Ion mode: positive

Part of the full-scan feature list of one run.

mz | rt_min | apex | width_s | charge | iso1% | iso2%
532.654 | 18.04 | 3.7e1 | 5 | - | - | -
300.875 | 18.05 | 1.1e2 | 10 | - | - | -
147.938 | 18.05 | 7.9e1 | 6 | - | - | -
404.756 | 18.05 | 6.4e1 | 7 | - | - | -
131.974 | 18.05 | 5.6e1 | 19 | - | - | -
298.864 | 18.05 | 1.2e2 | 14 | - | - | -
659.559 | 18.05 | 3.5e1 | 4 | - | - | -
253.852 | 18.06 | 1.1e2 | 23 | - | - | -
398.747 | 18.06 | 4.1e1 | 11 | - | - | -
447.756 | 18.06 | 4.0e1 | 4 | - | - | -
476.677 | 18.06 | 3.9e1 | 4 | - | - | -
440.749 | 18.06 | 3.8e1 | 7 | - | - | -
256.854 | 18.07 | 1.3e2 | 27 | - | - | -
255.852 | 18.07 | 9.3e1 | 22 | - | - | -
147.934 | 18.07 | 8.5e1 | 10 | - | - | -
546.654 | 18.07 | 4.9e1 | 16 | - | - | -
397.744 | 18.07 | 4.7e1 | 9 | - | - | -
117.934 | 18.07 | 3.7e1 | 9 | - | - | -
400.742 | 18.08 | 5.4e1 | 3 | - | - | -
159.967 | 18.09 | 1.3e2 | 47 | - | - | -
302.859 | 18.09 | 9.9e1 | 8 | - | - | -
401.746 | 18.09 | 7.7e1 | 10 | - | - | -
491.722 | 18.09 | 4.5e1 | 6 | - | - | -
542.651 | 18.09 | 3.9e1 | 9 | - | - | -
257.850 | 18.10 | 1.4e2 | 23 | - | - | -
297.872 | 18.10 | 6.4e1 | 7 | - | - | -
443.759 | 18.10 | 5.2e1 | 11 | - | - | -
342.807 | 18.10 | 3.6e1 | 3 | - | - | -
402.745 | 18.11 | 7.4e1 | 7 | - | - | -
156.971 | 18.11 | 7.1e1 | 8 | - | - | -
303.865 | 18.11 | 7.1e1 | 5 | - | - | -
183.976 | 18.11 | 3.8e1 | 7 | - | - | -
256.850 | 18.11 | 1.2e2 | 5 | - | - | -
407.746 | 18.11 | 5.9e1 | 5 | - | - | -
301.856 | 18.11 | 5.9e1 | 4 | - | - | -
297.875 | 18.11 | 5.6e1 | 8 | - | - | -
261.860 | 18.12 | 1.1e2 | 7 | - | - | -
487.734 | 18.12 | 5.0e1 | 6 | - | - | -
400.749 | 18.12 | 4.6e1 | 4 | - | - | -
285.891 | 18.12 | 4.1e1 | 4 | - | - | -
300.869 | 18.13 | 1.1e2 | 9 | - | - | -
302.866 | 18.13 | 8.6e1 | 6 | - | - | -
381.833 | 18.13 | 7.0e1 | 7 | - | - | -
399.743 | 18.14 | 7.0e1 | 18 | - | - | -
543.649 | 18.14 | 3.7e1 | 9 | - | - | -
491.737 | 18.15 | 5.0e1 | 3 | - | - | -
291.876 | 18.15 | 4.4e1 | 8 | - | - | -
403.742 | 18.16 | 7.3e1 | 4 | - | - | -
405.746 | 18.16 | 7.2e1 | 13 | - | - | -
388.836 | 18.16 | 4.6e1 | 6 | - | - | -
296.869 | 18.16 | 4.1e1 | 9 | - | - | -
449.761 | 18.16 | 3.7e1 | 6 | - | - | -
445.757 | 18.17 | 4.2e1 | 4 | - | - | -
112.956 | 18.18 | 5.6e1 | 6 | - | - | -
342.811 | 18.18 | 5.1e1 | 7 | - | - | -
663.565 | 18.18 | 3.5e1 | 4 | - | - | -
490.747 | 18.19 | 5.4e1 | 7 | - | - | -
185.985 | 18.19 | 3.8e1 | 12 | - | - | -
488.743 | 18.20 | 4.4e1 | 7 | - | - | -
363.779 | 18.20 | 3.6e1 | 3 | - | - | -
147.937 | 18.21 | 6.8e1 | 4 | - | - | -
343.894 | 18.21 | 3.9e1 | 22 | - | - | -
385.837 | 18.22 | 8.8e1 | 54 | - | - | -
261.854 | 18.22 | 7.3e1 | 5 | - | - | -
388.841 | 18.22 | 6.4e1 | 9 | - | - | -
248.861 | 18.22 | 5.0e1 | 3 | - | - | -
402.746 | 18.22 | 6.4e1 | 6 | - | - | -
545.653 | 18.22 | 3.8e1 | 4 | - | - | -
404.750 | 18.23 | 6.7e1 | 7 | - | - | -
403.748 | 18.24 | 7.2e1 | 12 | - | - | -
481.714 | 18.24 | 3.7e1 | 6 | - | - | -
406.752 | 18.26 | 4.8e1 | 5 | - | - | -
409.749 | 18.26 | 3.5e1 | 7 | - | - | -
380.836 | 18.27 | 1.3e2 | 17 | - | - | -
145.929 | 18.27 | 5.2e1 | 9 | - | - | -
345.811 | 18.27 | 3.8e1 | 3 | - | - | -
379.839 | 18.27 | 8.4e1 | 19 | - | - | -
487.741 | 18.28 | 6.0e1 | 7 | - | - | -
263.865 | 18.28 | 5.6e1 | 9 | - | - | -
117.934 | 18.28 | 3.7e1 | 16 | - | - | -
381.837 | 18.29 | 8.5e1 | 16 | - | - | -
487.735 | 18.29 | 6.2e1 | 5 | - | - | -
343.810 | 18.29 | 4.8e1 | 13 | - | - | -
382.837 | 18.30 | 1.3e2 | 39 | - | - | -
156.967 | 18.30 | 4.3e1 | 14 | - | - | -
345.814 | 18.31 | 4.3e1 | 10 | - | - | -
488.736 | 18.32 | 5.4e1 | 9 | - | - | -
149.933 | 18.33 | 5.7e1 | 28 | - | - | -
489.738 | 18.33 | 6.1e1 | 4 | - | - | -
386.837 | 18.34 | 1.0e2 | 24 | 1 | 34 | 49
488.745 | 18.34 | 5.5e1 | 7 | - | - | -
402.743 | 18.35 | 4.7e1 | 4 | - | - | -
399.746 | 18.35 | 4.6e1 | 4 | - | - | -
302.858 | 18.35 | 4.6e1 | 4 | - | - | -
339.811 | 18.36 | 6.2e1 | 22 | - | - | -
401.744 | 18.36 | 5.5e1 | 7 | - | - | -
491.746 | 18.36 | 5.0e1 | 4 | - | - | -
384.834 | 18.37 | 1.1e2 | 8 | - | - | -
487.746 | 18.37 | 6.3e1 | 4 | - | - | -
380.837 | 18.38 | 1.3e2 | 23 | - | - | -
